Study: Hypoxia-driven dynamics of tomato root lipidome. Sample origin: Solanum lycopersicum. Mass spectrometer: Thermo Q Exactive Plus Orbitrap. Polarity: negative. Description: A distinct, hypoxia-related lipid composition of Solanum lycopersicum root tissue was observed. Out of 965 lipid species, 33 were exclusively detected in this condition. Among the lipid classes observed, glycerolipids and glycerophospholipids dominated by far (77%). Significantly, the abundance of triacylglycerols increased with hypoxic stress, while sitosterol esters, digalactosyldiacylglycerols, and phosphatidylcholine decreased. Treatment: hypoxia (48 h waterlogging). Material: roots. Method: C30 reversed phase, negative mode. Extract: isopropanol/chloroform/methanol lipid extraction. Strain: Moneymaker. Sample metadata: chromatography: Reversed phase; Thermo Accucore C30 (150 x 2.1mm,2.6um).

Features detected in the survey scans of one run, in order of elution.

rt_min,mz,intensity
1.02,273.1710,2.0e5
1.02,493.2294,1.9e5
1.02,231.0871,1.8e5
1.02,285.1345,1.8e5
1.02,259.1189,1.8e5
1.02,345.2283,1.8e5
1.02,325.1659,1.8e5
1.02,135.0439,1.8e5
1.02,165.0548,1.7e5
1.02,168.0294,1.7e5
1.02,193.0500,1.6e5
1.02,238.0719,1.5e5
1.02,161.0809,1.5e5
1.02,327.1814,1.5e5
1.02,192.9958,1.4e5
1.02,346.0760,1.4e5
1.02,299.1864,1.3e5
1.02,281.1395,1.3e5
1.02,541.2297,1.3e5
1.02,147.0441,1.3e5
1.02,155.0704,1.3e5
1.02,273.1346,1.3e5
1.02,313.2023,1.2e5
1.02,551.2342,1.2e5
1.02,136.0392,1.2e5
1.02,259.1552,1.1e5
1.02,353.1609,1.1e5
1.02,183.0655,1.0e5
1.02,197.1177,1.0e5
1.02,233.1028,1.0e5
1.02,247.1187,1.0e5
1.02,251.1285,9.9e4
1.02,283.1184,9.9e4
1.02,263.1289,9.6e4
1.02,169.0498,9.5e4
1.02,339.0870,9.2e4
1.02,207.1022,9.2e4
1.02,324.0879,9.1e4
1.02,162.0187,9.1e4
1.02,323.1506,9.1e4
1.02,267.1241,9.0e4
1.02,153.0910,8.8e4
1.02,205.0864,8.6e4
1.02,355.1765,8.6e4
1.02,164.1072,8.3e4
1.02,301.1296,8.3e4
1.02,253.1084,8.2e4
1.02,179.0705,8.2e4
1.02,347.1713,8.0e4
1.02,245.1031,7.9e4
1.02,297.1344,7.9e4
1.02,178.0502,7.8e4
1.02,115.0387,7.7e4
1.02,443.2276,7.6e4
1.02,155.1067,6.9e4
1.02,343.1765,6.9e4
1.02,583.2609,6.7e4
1.02,351.1820,6.6e4
1.02,359.1716,6.5e4
1.02,122.0234,5.9e4
1.02,127.0387,5.5e4
1.04,229.1443,4.3e5
1.04,315.1816,3.4e5
1.04,295.1552,3.3e5
1.04,207.0658,3.1e5
1.04,183.1019,2.9e5
1.04,105.0179,2.8e5
1.04,199.1334,2.6e5
1.04,261.0981,2.2e5
1.04,141.0447,2.0e5
1.04,185.1176,1.9e5
1.04,639.3756,1.8e5
1.04,303.1453,1.8e5
1.04,217.1441,1.6e5
1.04,279.1604,1.5e5
1.04,125.0959,1.5e5
1.04,363.1667,1.5e5
1.04,285.1709,1.5e5
1.04,231.1600,1.3e5
1.04,301.2022,1.1e5
1.04,311.1505,1.0e5
1.04,287.1866,9.7e4
1.04,277.1447,9.3e4
1.04,293.1398,6.7e4
1.04,337.1660,6.3e4
1.04,361.1508,5.6e4
1.07,181.0862,4.4e5
1.07,100.9245,3.3e5
1.07,152.0343,2.7e5
1.07,315.1455,1.9e5
1.07,366.0984,1.9e5
1.07,135.0287,1.8e5
1.07,248.1656,1.2e5
1.07,291.0700,9.8e4
1.07,265.0508,8.7e4
1.07,349.1870,8.4e4
1.10,142.9278,3.6e5
1.10,298.1662,2.4e5
1.10,421.2085,2.1e5
1.10,271.0978,1.5e5
